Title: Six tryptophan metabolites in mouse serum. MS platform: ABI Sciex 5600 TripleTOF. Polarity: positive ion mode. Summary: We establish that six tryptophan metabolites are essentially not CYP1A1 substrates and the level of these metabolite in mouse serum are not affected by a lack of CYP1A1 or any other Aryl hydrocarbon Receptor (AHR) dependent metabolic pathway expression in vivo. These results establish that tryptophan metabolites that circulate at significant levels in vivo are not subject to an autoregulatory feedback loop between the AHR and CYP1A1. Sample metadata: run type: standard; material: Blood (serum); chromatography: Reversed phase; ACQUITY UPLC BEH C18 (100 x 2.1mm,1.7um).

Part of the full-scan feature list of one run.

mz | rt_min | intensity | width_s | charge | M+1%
387.1797 | 12.48 | 2.9e3 | 13 | - | -
500.2741 | 12.69 | 1.4e3 | 23 | 1 | 34
544.3383 | 12.78 | 5.7e3 | 21 | 1 | 32
818.5666 | 12.78 | 2.6e3 | 21 | 1 | 74
838.5218 | 12.78 | 1.4e3 | 18 | - | -
496.3387 | 12.82 | 4.7e3 | 52 | - | -
880.4791 | 12.82 | 1.7e3 | 36 | - | -
793.5609 | 12.82 | 1.5e3 | 10 | - | -
520.3385 | 12.86 | 7.4e3 | 41 | 1 | 34
758.6536 | 12.86 | 3.2e3 | 13 | - | -
241.1412 | 12.86 | 1.9e3 | 16 | - | -
812.5379 | 12.86 | 1.8e3 | 18 | - | -
782.0698 | 12.91 | 1.8e3 | 16 | 1 | 57
757.1489 | 12.91 | 1.4e3 | 28 | - | -
528.3052 | 12.95 | 1.7e3 | 16 | - | -
391.2816 | 12.95 | 1.3e3 | 60 | - | -
788.5326 | 12.99 | 2.2e3 | 16 | - | -
819.0663 | 12.99 | 1.9e3 | 23 | - | -
880.4695 | 12.99 | 1.4e3 | 39 | - | -
445.7667 | 12.99 | 1.4e3 | 18 | - | -
433.2469 | 13.04 | 1.7e3 | 21 | - | -
828.5491 | 13.08 | 1.9e4 | 83 | - | -
415.2108 | 13.08 | 1.0e4 | 10 | - | -
820.5947 | 13.08 | 4.1e3 | 16 | - | -
846.5461 | 13.08 | 2.6e3 | 10 | - | -
399.2630 | 13.08 | 2.5e3 | 57 | 2 | 48
848.5301 | 13.08 | 2.2e3 | 16 | 1 | 77
816.5828 | 13.08 | 2.0e3 | 41 | - | -
862.5008 | 13.08 | 1.9e3 | 23 | - | -
768.5517 | 13.08 | 1.5e3 | 21 | - | -
195.1009 | 13.12 | 4.0e3 | 16 | - | -
890.7637 | 13.12 | 3.4e3 | 21 | - | -
794.0549 | 13.12 | 2.7e3 | 26 | - | -
432.2469 | 13.12 | 2.1e3 | 18 | 2 | 75
546.3483 | 13.12 | 2.1e3 | 13 | - | -
789.0299 | 13.12 | 1.4e3 | 31 | - | -
815.0525 | 13.12 | 1.3e3 | 16 | - | -
781.0558 | 13.17 | 6.3e3 | 13 | - | -
568.3374 | 13.17 | 4.5e3 | 18 | - | -
812.5417 | 13.17 | 3.7e3 | 10 | 1 | 52
478.2929 | 13.17 | 2.4e3 | 44 | - | -
799.5267 | 13.17 | 2.0e3 | 23 | - | -
778.5467 | 13.17 | 1.9e3 | 10 | - | -
385.1692 | 13.17 | 1.7e3 | 31 | - | -
756.1358 | 13.17 | 1.5e3 | 16 | - | -
809.6513 | 13.17 | 1.5e3 | 21 | - | -
820.5274 | 13.17 | 1.4e3 | 21 | - | -
811.5224 | 13.21 | 3.3e3 | 34 | - | -
801.5440 | 13.21 | 2.8e3 | 16 | - | -
831.5592 | 13.21 | 2.8e3 | 23 | - | -
844.5055 | 13.21 | 2.1e3 | 16 | - | -
397.3810 | 13.21 | 2.0e3 | 23 | - | -
822.5933 | 13.21 | 1.7e3 | 39 | - | -
819.8679 | 13.21 | 1.4e3 | 18 | - | -
526.2921 | 13.25 | 9.1e3 | 13 | 1 | 36
814.8032 | 13.25 | 4.0e3 | 44 | - | -
819.6072 | 13.25 | 3.7e3 | 23 | 1 | 74
805.0522 | 13.25 | 3.0e3 | 28 | - | -
569.3440 | 13.25 | 2.8e3 | 10 | - | -
794.5619 | 13.25 | 2.2e3 | 28 | - | -
843.4625 | 13.25 | 2.1e3 | 23 | - | -
818.5519 | 13.25 | 1.8e3 | 23 | - | -
758.1608 | 13.30 | 5.8e3 | 28 | - | -
814.0378 | 13.30 | 2.9e3 | 21 | - | -
818.5608 | 13.30 | 2.8e3 | 16 | - | -
848.5593 | 13.30 | 2.1e3 | 13 | - | -
432.7535 | 13.30 | 2.0e3 | 28 | - | -
858.5876 | 13.30 | 1.9e3 | 39 | - | -
409.7481 | 13.30 | 1.6e3 | 18 | - | -
811.5320 | 13.34 | 6.3e3 | 34 | 2 | 60
502.2921 | 13.34 | 6.2e3 | 57 | - | -
503.2951 | 13.34 | 3.9e3 | 21 | - | -
798.5962 | 13.34 | 3.3e3 | 21 | 1 | 61
792.5541 | 13.34 | 3.1e3 | 21 | - | -
894.9959 | 13.34 | 3.1e3 | 23 | - | -
854.5646 | 13.34 | 2.9e3 | 16 | - | -
777.5451 | 13.34 | 2.6e3 | 16 | - | -
790.5618 | 13.34 | 2.4e3 | 18 | - | -
815.8163 | 13.34 | 2.3e3 | 28 | - | -
433.7635 | 13.34 | 2.3e3 | 36 | 2 | 59
506.3566 | 13.34 | 2.2e3 | 31 | - | -
431.7479 | 13.34 | 2.2e3 | 49 | - | -
789.0235 | 13.34 | 1.9e3 | 41 | - | -
736.5708 | 13.34 | 1.6e3 | 26 | - | -
795.6112 | 13.38 | 7.5e3 | 23 | - | -
746.5704 | 13.38 | 6.1e3 | 16 | - | -
848.5339 | 13.38 | 4.1e3 | 10 | - | -
810.5328 | 13.38 | 3.8e3 | 47 | - | -
838.6046 | 13.38 | 2.9e3 | 21 | - | -
771.5762 | 13.38 | 2.8e3 | 18 | - | -
546.3503 | 13.38 | 2.6e3 | 16 | - | -
736.5780 | 13.38 | 2.4e3 | 41 | - | -
826.5515 | 13.38 | 2.1e3 | 23 | - | -
865.5238 | 13.38 | 1.9e3 | 26 | - | -
803.5453 | 13.38 | 1.4e3 | 31 | - | -
795.6031 | 13.43 | 6.2e3 | 124 | - | -
808.0174 | 13.43 | 3.0e3 | 44 | - | -
891.8211 | 13.43 | 2.6e3 | 16 | - | -
769.5955 | 13.43 | 2.2e3 | 21 | - | -
832.5810 | 13.47 | 3.7e4 | 83 | 1 | 62
